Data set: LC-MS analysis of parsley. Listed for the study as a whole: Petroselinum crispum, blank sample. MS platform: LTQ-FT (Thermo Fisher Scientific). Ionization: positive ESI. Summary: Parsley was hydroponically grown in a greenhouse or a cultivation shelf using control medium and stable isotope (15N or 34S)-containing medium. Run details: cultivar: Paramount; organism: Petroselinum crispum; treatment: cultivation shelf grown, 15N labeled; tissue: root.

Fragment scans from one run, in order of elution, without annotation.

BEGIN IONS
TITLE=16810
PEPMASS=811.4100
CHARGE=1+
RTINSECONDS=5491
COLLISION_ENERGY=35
277.0693 77
329.2680 102
415.3646 51
459.3744 77
515.4614 62
517.4130 60
541.4268 74
645.4509 92
647.4099 74
663.4739 195
681.3792 63
716.7614 62
717.5167 270
735.5034 111
749.5744 48
775.5268 75
792.9138 494
793.6318 999
END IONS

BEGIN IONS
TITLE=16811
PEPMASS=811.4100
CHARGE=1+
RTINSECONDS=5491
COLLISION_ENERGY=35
277.2087 45
311.1746 25
329.2473 74
459.3306 33
515.3528 33
517.3523 40
541.5598 45
559.4549 38
645.3902 67
647.5911 46
663.3631 149
681.2316 49
717.5068 150
735.4896 81
749.5587 31
775.5150 37
793.4490 999
794.5588 71
END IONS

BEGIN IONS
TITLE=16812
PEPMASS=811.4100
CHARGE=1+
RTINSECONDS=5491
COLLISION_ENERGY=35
277.1533 26
329.2377 47
330.2887 39
484.5150 24
516.3887 30
518.3947 32
542.6226 29
646.3233 71
648.4720 28
664.4511 124
682.3307 37
718.5079 166
736.4751 63
737.5422 29
750.6434 38
776.5761 33
794.4492 999
795.6601 149
END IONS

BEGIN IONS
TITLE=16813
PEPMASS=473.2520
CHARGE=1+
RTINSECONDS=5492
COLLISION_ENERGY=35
193.0574 948
245.1278 481
269.3183 493
286.2172 501
287.2919 459
296.1746 620
297.2699 425
311.2949 607
314.0431 802
315.2914 652
325.3255 424
339.2688 673
340.2502 808
347.3694 417
349.3098 486
381.3382 600
454.3974 579
455.3120 999
END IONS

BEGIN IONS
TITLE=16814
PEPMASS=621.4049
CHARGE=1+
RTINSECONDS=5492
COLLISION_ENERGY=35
349.4074 60
411.3104 260
424.7888 105
425.4498 190
427.4886 526
447.4692 69
449.4260 59
488.0109 57
547.3939 68
559.6332 123
561.4755 93
562.9257 75
563.6100 87
575.4455 62
589.4276 99
602.6093 303
603.4465 999
604.4675 76
END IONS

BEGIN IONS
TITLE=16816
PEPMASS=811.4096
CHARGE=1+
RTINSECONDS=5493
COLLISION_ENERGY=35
277.2535 40
329.2497 78
459.4015 56
483.4577 41
515.4656 58
517.5309 51
541.4384 65
559.4490 40
645.6479 73
647.7044 47
663.4555 112
681.4371 48
716.7156 38
717.5530 161
735.5351 84
775.5993 38
792.6479 193
793.5256 999
END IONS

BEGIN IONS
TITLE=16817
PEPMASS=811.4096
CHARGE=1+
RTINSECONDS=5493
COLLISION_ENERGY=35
277.1574 48
311.1720 33
329.2365 79
459.2471 44
515.4332 38
517.4185 38
523.3068 32
541.4619 51
645.4314 62
647.4647 37
663.6246 117
681.2513 45
717.5322 171
735.4746 69
749.5768 34
775.4758 48
793.4474 999
794.5767 134
END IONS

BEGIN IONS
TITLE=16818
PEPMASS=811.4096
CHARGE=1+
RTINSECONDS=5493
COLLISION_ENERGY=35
277.1648 39
329.2205 58
330.2629 39
516.5001 37
518.5335 34
542.4622 38
646.4413 58
648.4701 44
663.7820 33
664.5317 95
665.4648 33
682.3128 53
718.5541 152
719.5931 43
736.5124 57
776.4931 39
794.4297 999
795.6089 156
END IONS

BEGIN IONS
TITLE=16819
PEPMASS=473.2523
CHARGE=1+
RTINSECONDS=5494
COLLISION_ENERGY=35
193.1136 999
217.0841 832
227.0744 667
245.2275 702
269.2611 631
273.1530 815
286.2487 577
287.2700 585
296.2161 867
297.2172 587
311.3040 585
314.2984 797
315.2411 638
339.3525 959
340.2561 978
353.3588 600
381.3131 726
455.3134 739
END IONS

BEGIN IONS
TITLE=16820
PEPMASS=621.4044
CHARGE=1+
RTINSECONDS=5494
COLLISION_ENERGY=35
379.4360 63
411.2765 347
425.4365 282
427.3850 634
447.3714 154
477.0392 70
488.9910 69
547.3850 63
560.8481 62
561.4937 185
563.4000 89
574.6028 63
584.5259 79
585.5630 72
593.5285 65
602.5682 244
603.5511 999
611.5724 84
END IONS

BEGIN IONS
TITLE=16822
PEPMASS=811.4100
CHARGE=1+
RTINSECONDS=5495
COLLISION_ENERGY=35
277.0986 50
301.3022 47
311.1554 36
329.3539 86
459.4054 50
483.4786 38
515.4838 52
517.5052 39
541.3721 68
645.3450 66
647.5644 49
662.7921 37
663.5176 146
717.4711 190
735.6346 83
775.6584 36
792.6757 255
793.5095 999
END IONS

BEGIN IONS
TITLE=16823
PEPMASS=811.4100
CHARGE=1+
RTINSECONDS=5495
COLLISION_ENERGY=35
277.1469 45
311.3242 25
329.3361 62
459.2684 41
515.4430 40
517.4371 34
523.3883 24
541.4844 37
559.5717 39
645.4767 54
647.5457 45
663.4352 144
681.4291 41
717.5303 161
735.5122 80
775.4930 47
793.4893 999
794.5383 66
END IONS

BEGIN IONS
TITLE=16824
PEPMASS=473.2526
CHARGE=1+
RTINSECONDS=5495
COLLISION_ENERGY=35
159.1224 501
193.1796 734
203.1677 510
245.1109 817
269.2513 522
273.2038 820
286.2059 572
287.2984 599
296.2476 828
297.2536 538
311.2490 682
314.2564 808
315.3155 760
339.3334 710
340.2875 999
367.3026 635
381.3975 764
455.4441 706
END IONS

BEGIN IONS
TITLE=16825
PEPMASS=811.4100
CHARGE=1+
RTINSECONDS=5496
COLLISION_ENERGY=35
277.1158 42
329.2472 63
330.2786 41
517.5402 35
542.4678 52
646.4146 53
648.5749 43
663.7360 40
664.4880 131
682.2973 59
718.4745 159
719.6324 46
736.5237 107
750.6227 42
776.6019 34
793.8535 52
794.5056 999
795.5169 224
END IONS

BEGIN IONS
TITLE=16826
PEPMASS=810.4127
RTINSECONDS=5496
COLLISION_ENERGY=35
276.1029 61
329.3159 97
437.0900 44
497.4645 456
498.3693 47
567.4776 44
587.5101 53
597.1841 50
662.4827 127
663.5820 88
680.2192 43
716.5831 175
717.6073 49
734.3552 56
764.1924 44
774.5773 104
791.5567 326
792.4990 999
END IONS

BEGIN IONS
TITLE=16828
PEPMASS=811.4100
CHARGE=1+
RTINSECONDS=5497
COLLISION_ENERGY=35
277.1080 45
301.2344 42
329.2640 76
415.1878 36
515.4112 49
517.3403 46
541.6129 56
559.5858 40
645.4597 64
647.5887 44
663.4506 158
681.1853 46
717.6273 158
735.5752 74
749.5120 44
775.6450 38
792.5510 194
793.5734 999
END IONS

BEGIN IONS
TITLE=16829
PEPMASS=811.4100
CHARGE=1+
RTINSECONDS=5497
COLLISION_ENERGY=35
277.2186 51
311.2689 30
329.3109 81
459.3469 39
515.5026 39
517.4581 37
541.4069 47
559.4241 32
645.4054 68
647.5868 47
663.4417 146
681.3458 38
717.5770 134
735.5168 77
749.6221 33
775.5467 35
793.4876 999
794.4712 117
END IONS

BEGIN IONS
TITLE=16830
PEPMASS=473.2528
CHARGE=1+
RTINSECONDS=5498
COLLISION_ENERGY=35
193.1964 999
226.1619 584
227.1906 520
245.1963 637
247.1694 541
273.2756 811
286.3182 726
296.2854 956
297.2329 628
311.3206 697
314.2732 785
315.2832 704
339.3381 839
340.3450 938
353.2771 554
367.2811 645
381.3268 886
455.3600 559
END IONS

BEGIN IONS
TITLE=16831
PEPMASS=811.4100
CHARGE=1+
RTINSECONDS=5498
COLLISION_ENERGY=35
277.1685 37
329.3242 36
330.2637 37
484.4427 32
516.5080 38
542.5110 43
560.4428 36
664.4612 142
665.5333 40
682.0380 32
717.7882 32
718.4964 142
719.5045 32
736.4786 68
750.2766 33
776.6024 46
794.4590 999
795.5224 279
END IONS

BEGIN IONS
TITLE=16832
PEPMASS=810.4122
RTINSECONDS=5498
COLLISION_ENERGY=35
329.3625 146
419.3170 260
479.1718 82
497.4796 693
498.5832 113
569.4246 79
612.9623 75
647.6832 71
661.8524 87
662.6349 119
679.6662 84
680.5789 71
716.5746 169
734.7462 132
748.5955 101
773.8005 71
791.7720 837
792.6296 999
END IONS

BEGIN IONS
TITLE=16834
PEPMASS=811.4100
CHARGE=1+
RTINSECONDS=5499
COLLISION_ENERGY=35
277.1756 49
301.3534 47
329.2814 88
459.3912 46
483.4707 39
515.4965 51
517.4457 62
541.5191 59
559.4678 39
645.5593 64
647.5761 52
663.3946 146
681.1417 56
717.5463 188
735.5138 100
749.7283 38
792.6896 288
793.4984 999
END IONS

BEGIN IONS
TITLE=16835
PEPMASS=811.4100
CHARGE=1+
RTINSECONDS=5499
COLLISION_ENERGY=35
277.1829 46
311.0901 35
329.2475 87
459.2776 43
515.3457 41
517.4357 52
541.4498 53
559.3152 34
645.5405 63
647.4428 40
663.3563 153
681.2745 54
717.5309 179
735.5148 79
749.6872 42
775.5390 43
793.4764 999
794.5456 118
END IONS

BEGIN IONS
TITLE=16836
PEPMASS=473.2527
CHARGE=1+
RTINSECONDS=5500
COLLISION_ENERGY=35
165.1002 524
193.1757 896
217.1783 518
227.1333 541
245.2258 610
269.1790 557
273.1435 777
287.3126 484
296.2386 913
297.2795 577
311.2652 467
314.2650 819
315.2704 539
339.2252 655
340.2745 999
363.3663 432
367.3112 565
381.3382 735
END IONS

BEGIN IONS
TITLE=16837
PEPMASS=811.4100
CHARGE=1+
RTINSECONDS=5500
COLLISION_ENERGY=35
277.0450 55
295.2100 29
329.2383 41
330.2376 41
517.8913 28
542.5886 32
646.4357 50
648.3883 38
664.4379 140
665.5211 44
682.2360 61
718.4984 163
719.6181 57
736.6498 39
750.5925 30
776.6533 39
794.4631 999
795.6087 260
END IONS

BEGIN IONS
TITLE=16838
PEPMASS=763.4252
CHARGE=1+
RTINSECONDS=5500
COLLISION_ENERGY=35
277.2231 10
350.7544 14
365.2759 26
391.4390 10
393.3352 100
411.3587 999
435.2599 47
521.2914 20
551.5848 12
585.4006 20
589.5175 19
690.5328 16
701.7157 13
719.3068 15
727.5070 12
735.2824 10
744.6960 28
745.4810 127
END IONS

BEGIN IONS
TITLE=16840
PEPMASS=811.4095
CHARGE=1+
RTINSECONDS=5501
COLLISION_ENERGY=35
277.1443 39
301.1825 39
329.3090 122
459.4153 42
515.4958 54
517.4343 37
523.2882 33
541.5175 71
559.5582 33
645.1472 46
647.4899 34
663.4288 149
717.6307 197
735.5971 95
749.5170 43
775.4766 55
792.6627 239
793.5195 999
END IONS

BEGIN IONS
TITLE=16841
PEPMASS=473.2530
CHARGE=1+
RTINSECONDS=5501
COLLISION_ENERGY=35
193.1707 999
227.2365 514
245.1450 575
269.2263 438
273.2767 565
287.2788 480
296.2746 618
297.2666 543
311.2219 471
314.2553 548
315.3248 791
325.1775 472
339.3423 506
340.2902 907
353.2833 393
367.3081 459
377.3930 400
381.3943 683
END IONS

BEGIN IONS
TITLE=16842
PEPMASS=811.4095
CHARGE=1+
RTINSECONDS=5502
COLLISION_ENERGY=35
277.2051 34
329.1688 74
459.3443 33
515.4072 53
517.5279 39
541.4828 46
645.6145 36
647.5152 45
663.4150 125
664.4808 42
681.3166 56
717.5176 136
718.5137 43
735.5383 84
749.6647 35
775.5646 38
793.5094 999
794.6657 253
END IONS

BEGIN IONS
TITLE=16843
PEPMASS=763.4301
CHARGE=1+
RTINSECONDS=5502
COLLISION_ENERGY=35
255.2538 12
365.0608 14
367.3346 23
393.4135 77
410.3361 63
411.4255 999
435.4884 13
511.4089 21
521.4894 11
615.5176 12
617.5381 11
701.5256 16
717.5583 18
719.6456 24
745.0242 60
745.7429 71
750.3062 13
END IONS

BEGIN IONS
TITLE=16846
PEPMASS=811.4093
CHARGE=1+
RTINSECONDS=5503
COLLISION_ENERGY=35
277.1895 35
329.2456 66
459.4340 38
483.4332 45
497.7205 45
498.4661 37
515.4171 41
517.4656 37
541.4723 71
645.3816 93
647.4321 57
663.4834 172
681.3977 47
717.5296 195
735.5142 94
775.4966 33
792.6801 323
793.5749 999
END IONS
